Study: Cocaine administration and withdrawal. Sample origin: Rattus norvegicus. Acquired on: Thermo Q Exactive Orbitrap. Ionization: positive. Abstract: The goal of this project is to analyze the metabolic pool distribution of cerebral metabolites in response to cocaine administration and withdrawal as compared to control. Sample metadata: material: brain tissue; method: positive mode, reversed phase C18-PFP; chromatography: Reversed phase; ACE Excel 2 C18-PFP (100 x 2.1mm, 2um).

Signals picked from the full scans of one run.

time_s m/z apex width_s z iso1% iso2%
234 862.7 2.6e4 5 - - -
235 905.0 9.6e4 3 - - -
235 191.2 4.9e4 9 - - -
235 904.1 4.3e4 2 - - -
235 176.1 3.0e4 36 - - -
235 812.8 2.8e4 3 - - -
235 898.3 2.8e4 5 - - -
235 837.0 2.7e4 4 - - -
235 279.1 2.7e4 18 - - -
235 831.1 2.6e4 7 - - -
235 294.2 6.8e4 3 - - -
235 217.2 6.6e4 5 - - -
235 293.0 5.2e4 3 - - -
235 789.5 4.0e4 2 1 54 -
235 842.4 3.8e4 3 - - -
235 856.8 3.7e4 4 - - -
235 969.8 3.5e4 3 - - -
235 840.3 3.4e4 4 - - -
235 813.8 3.2e4 4 - - -
236 823.5 4.9e4 2 1 79 -
236 821.7 4.4e4 3 - - -
236 854.6 3.6e4 2 1 75 -
236 903.1 3.6e4 3 - - -
236 985.7 3.3e4 4 - - -
236 845.3 3.3e4 5 - - -
236 899.7 3.1e4 4 1 71 -
236 821.0 3.0e4 4 - - -
236 896.3 2.7e4 3 - - -
236 844.5 2.7e4 5 - - -
236 970.3 2.7e4 7 - - -
236 849.2 2.6e4 5 - - -
236 317.1 5.3e4 2 - - -
236 516.4 5.0e4 2 - - -
236 526.5 4.3e4 3 - - -
236 989.9 3.5e4 3 - - -
236 945.0 3.3e4 3 - - -
236 694.8 3.3e4 4 - - -
236 895.6 2.9e4 7 1 76 -
236 829.2 2.7e4 7 - - -
236 899.3 2.7e4 4 - - -
